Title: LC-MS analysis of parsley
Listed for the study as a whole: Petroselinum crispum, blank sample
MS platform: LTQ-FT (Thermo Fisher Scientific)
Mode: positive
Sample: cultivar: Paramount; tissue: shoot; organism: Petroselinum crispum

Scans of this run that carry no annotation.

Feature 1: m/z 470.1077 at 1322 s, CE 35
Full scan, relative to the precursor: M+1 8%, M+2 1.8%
276.106 117
335.928 46
378.077 123
424.072 999

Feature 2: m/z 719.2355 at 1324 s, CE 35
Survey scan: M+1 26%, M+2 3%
548.795 999
653.789 250
701.319 312

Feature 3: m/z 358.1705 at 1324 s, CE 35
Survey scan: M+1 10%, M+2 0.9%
197.213 322
210.924 225
229.107 98
259.814 318
273.174 166
284.912 98
289.047 107
295.170 237
296.015 908
297.340 219
312.716 115
314.729 191
341.125 287
341.740 999

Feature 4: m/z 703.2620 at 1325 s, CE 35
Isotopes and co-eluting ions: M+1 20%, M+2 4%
363.268 999
415.168 261
530.722 324
531.609 363
685.252 227

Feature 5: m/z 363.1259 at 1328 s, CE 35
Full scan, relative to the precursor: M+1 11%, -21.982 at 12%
195.056 98
201.209 196
227.057 216
229.292 128
231.162 865
241.105 118
263.090 108
273.227 108
275.119 451
306.046 236
316.996 393
327.305 187
335.012 108
345.208 999

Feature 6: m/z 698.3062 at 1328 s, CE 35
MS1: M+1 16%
264.619 481
565.313 452
617.513 999
625.137 377

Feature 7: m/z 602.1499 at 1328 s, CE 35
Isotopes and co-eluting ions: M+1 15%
276.224 43
364.079 346
394.035 999
469.963 273

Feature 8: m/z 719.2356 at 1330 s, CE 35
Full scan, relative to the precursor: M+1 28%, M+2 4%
240.900 433
395.130 519
448.987 622
586.056 433
620.977 390
623.016 999

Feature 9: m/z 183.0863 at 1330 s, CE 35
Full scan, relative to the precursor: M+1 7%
68.929 42
128.980 83
141.912 454
146.936 594
164.952 999

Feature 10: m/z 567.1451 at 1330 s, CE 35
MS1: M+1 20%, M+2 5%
226.934 579
375.179 684
433.335 473
449.703 631
463.353 999
477.023 473
500.469 841
522.961 734

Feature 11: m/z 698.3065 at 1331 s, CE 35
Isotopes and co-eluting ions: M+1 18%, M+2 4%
395.085 503
425.239 999
523.208 598

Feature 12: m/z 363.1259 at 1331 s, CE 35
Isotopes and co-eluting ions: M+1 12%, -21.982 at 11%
231.022 362
258.723 79
270.031 99
271.112 73
273.010 73
275.108 92
317.024 256
319.085 119
333.210 99
345.142 999

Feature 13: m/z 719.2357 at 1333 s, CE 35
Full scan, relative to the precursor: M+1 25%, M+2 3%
378.934 929
549.367 999
553.201 926

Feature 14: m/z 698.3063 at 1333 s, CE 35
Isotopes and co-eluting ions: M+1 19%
405.071 525
487.321 578
489.911 473
528.362 999
556.770 578
584.297 471

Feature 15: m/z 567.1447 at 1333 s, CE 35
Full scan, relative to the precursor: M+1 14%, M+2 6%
159.142 294
221.270 294
301.161 173
379.101 242
396.815 999
423.470 241
463.036 190
491.810 212
492.584 450
502.223 259
523.095 190
547.224 483

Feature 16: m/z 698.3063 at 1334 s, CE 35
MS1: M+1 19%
529.021 999
550.543 497

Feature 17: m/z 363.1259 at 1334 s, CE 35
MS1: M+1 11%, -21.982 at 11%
225.034 125
231.142 422
272.082 106
273.250 125
275.033 212
298.918 125
301.243 140
317.183 536
333.114 135
344.277 86
345.032 999

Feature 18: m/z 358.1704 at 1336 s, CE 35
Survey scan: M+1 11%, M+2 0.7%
208.935 115
258.844 281
294.312 116
295.026 999
340.697 685

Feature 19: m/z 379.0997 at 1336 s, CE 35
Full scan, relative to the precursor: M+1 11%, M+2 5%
184.966 110
209.116 75
214.099 98
230.256 75
230.999 151
247.006 225
288.794 81
306.987 75
317.086 230
319.214 115
334.889 213
352.188 69
360.985 999
361.663 135

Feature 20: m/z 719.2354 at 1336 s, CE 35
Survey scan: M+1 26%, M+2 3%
571.100 994
647.185 936
673.512 999

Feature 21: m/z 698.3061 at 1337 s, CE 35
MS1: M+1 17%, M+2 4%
528.344 998
652.177 999

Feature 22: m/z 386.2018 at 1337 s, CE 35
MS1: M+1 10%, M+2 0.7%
144.907 254
259.030 999
281.788 343
295.132 819
296.190 210
324.352 492
329.226 201
332.014 195
359.285 209
367.329 134

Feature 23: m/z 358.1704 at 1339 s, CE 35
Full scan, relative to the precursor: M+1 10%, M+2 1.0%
114.943 72
208.865 118
258.003 47
258.879 258
294.907 999
339.949 140
340.809 776

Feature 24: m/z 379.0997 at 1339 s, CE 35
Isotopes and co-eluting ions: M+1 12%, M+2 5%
136.977 176
181.175 647
195.009 177
203.141 324
247.094 999
255.107 221
256.958 250
261.118 220
265.164 265
312.888 367
317.175 455
332.265 179
333.150 324
361.052 719

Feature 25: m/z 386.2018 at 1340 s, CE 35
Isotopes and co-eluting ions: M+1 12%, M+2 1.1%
114.992 155
220.132 182
241.103 197
253.925 170
256.083 493
294.989 999
326.198 254
329.870 324
337.112 169
341.978 345
351.428 141
366.040 311
368.168 480
369.357 394

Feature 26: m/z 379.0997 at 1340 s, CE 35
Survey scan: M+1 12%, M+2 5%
231.906 117
246.058 66
250.159 78
323.995 78
334.001 438
336.038 999

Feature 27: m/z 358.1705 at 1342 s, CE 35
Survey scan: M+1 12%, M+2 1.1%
114.940 46
208.931 98
258.880 235
294.899 999
340.084 152
340.833 586

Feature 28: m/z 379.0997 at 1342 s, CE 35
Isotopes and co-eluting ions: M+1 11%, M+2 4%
114.148 175
219.040 87
243.233 97
247.202 436
287.354 87
295.343 262
307.206 95
310.354 140
314.784 104
317.076 453
332.926 157
335.365 191
338.336 78
361.181 999

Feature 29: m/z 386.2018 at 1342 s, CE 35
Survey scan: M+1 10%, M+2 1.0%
120.892 169
256.042 152
281.789 305
294.802 999
326.270 342
356.065 169
367.776 999
383.448 322

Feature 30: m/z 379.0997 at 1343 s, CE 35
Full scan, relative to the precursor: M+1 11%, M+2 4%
220.060 278
274.073 169
279.933 232
289.228 158
318.172 387
333.915 999
336.020 893
347.339 216
356.791 154
362.400 184

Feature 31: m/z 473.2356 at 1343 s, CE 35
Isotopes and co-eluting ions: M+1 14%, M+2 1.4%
132.990 48
163.009 83
253.292 74
265.277 100
275.074 117
325.232 166
367.951 190
368.681 999
370.072 126
395.304 135
455.323 339
463.944 48

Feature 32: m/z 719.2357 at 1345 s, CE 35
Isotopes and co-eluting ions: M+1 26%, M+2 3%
409.087 679
549.173 999
586.122 633

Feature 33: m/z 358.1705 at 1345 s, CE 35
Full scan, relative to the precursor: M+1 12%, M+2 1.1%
133.114 73
182.135 63
196.989 263
235.191 52
259.083 59
260.021 194
295.001 142
295.990 999
298.981 42
302.269 80
331.166 45
341.663 895
350.027 100

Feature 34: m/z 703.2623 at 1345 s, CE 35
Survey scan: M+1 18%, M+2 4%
290.131 360
363.036 999
395.296 193
531.569 644
532.736 645

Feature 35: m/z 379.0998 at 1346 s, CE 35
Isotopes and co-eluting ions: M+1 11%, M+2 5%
146.992 92
200.203 120
211.080 96
232.038 168
244.125 81
248.056 115
298.870 76
306.166 96
334.202 449
336.046 999
360.295 91
361.241 144
362.165 67
371.159 106

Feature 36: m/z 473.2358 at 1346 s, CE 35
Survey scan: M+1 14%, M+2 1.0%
133.063 110
175.156 84
221.118 201
252.933 91
294.803 84
310.009 72
325.210 272
368.291 999
369.141 574
374.953 78
406.735 227
419.274 91
427.165 104
455.120 674

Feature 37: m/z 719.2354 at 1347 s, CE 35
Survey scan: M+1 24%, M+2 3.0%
540.001 518
702.100 999

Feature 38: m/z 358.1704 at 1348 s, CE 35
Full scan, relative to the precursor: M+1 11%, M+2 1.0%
111.092 64
151.857 57
161.044 87
179.072 70
197.121 258
208.859 54
259.078 50
260.036 111
295.020 365
296.101 833
302.236 86
341.754 999

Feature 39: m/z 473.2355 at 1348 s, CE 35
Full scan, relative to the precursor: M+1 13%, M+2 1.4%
221.019 667
252.967 999
264.960 304
275.247 209
307.258 181
321.062 209
347.345 153
353.063 237
369.131 370
404.799 208
406.853 515
427.327 334
443.041 305
455.256 610

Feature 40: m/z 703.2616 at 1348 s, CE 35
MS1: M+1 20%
363.316 999
513.250 204
535.248 224
579.385 182
613.248 266

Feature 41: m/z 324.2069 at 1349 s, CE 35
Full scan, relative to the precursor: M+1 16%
268.140 999

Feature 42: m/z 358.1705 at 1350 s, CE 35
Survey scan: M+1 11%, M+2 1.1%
114.999 94
179.025 44
210.039 50
243.152 41
259.216 142
259.932 105
294.742 258
295.903 806
297.228 41
302.355 44
315.147 68
340.378 999
341.303 813
342.055 212

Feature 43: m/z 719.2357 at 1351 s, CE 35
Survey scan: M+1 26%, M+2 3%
702.408 999

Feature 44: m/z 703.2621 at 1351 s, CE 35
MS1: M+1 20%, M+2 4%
363.219 999
493.417 169
532.325 305

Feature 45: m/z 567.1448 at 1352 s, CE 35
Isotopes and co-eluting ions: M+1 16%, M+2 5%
224.953 244
227.175 289
298.854 312
359.440 178
404.982 652
501.567 341
523.511 999
531.094 289
558.243 289

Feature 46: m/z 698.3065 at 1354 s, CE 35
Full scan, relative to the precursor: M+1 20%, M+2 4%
652.720 745
681.416 999

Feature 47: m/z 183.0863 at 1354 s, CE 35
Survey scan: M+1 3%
128.993 101
141.910 406
147.008 578
165.005 999

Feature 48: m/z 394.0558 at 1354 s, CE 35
350.070 65
364.109 999

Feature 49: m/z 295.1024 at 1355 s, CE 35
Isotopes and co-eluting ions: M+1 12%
96.920 305
114.928 637
120.867 60
126.940 118
132.924 314
145.012 463
169.142 60
174.862 135
222.973 57
241.036 333
249.092 321
258.965 727
271.712 115
277.151 999

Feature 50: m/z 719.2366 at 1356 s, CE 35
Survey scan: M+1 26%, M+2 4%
536.081 606
548.006 609
549.071 999
685.889 553

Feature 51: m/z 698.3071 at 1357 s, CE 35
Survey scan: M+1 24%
416.823 465
527.535 609
680.977 999

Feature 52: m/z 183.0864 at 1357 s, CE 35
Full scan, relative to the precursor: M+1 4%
128.988 118
141.927 396
147.003 596
164.940 999

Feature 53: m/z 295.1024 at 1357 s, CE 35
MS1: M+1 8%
96.934 270
114.931 662
126.977 102
132.890 346
144.972 376
174.934 89
204.980 66
222.875 67
228.284 85
240.964 348
249.011 145
250.169 78
258.985 999
277.094 867

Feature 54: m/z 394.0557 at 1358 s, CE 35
347.998 41
350.037 56
364.053 999

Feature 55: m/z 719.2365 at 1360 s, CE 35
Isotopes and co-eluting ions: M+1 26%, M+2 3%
364.965 731
571.168 867
601.052 932
671.480 999

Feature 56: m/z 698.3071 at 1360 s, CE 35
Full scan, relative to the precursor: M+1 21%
283.235 999
536.091 923
680.427 939

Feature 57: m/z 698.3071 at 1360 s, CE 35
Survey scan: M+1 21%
306.994 241
552.520 331
566.688 421
617.739 336
663.361 361
676.357 542
680.409 999

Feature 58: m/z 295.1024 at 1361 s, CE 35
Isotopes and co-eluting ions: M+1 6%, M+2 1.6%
114.888 553
120.924 78
144.877 355
162.977 58
169.143 114
174.934 120
190.226 109
194.991 55
204.954 137
229.212 99
240.952 445
249.185 163
258.963 872
277.030 999

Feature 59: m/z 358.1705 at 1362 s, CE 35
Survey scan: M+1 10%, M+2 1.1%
114.873 54
151.066 73
208.886 138
258.722 331
294.334 140
294.941 999
340.732 655

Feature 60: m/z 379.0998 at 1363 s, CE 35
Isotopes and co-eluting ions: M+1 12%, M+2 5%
124.952 98
215.971 85
230.771 98
246.962 155
260.191 99
278.809 169
288.237 85
289.124 202
291.248 137
315.255 163
317.135 222
333.352 390
341.324 193
361.043 999
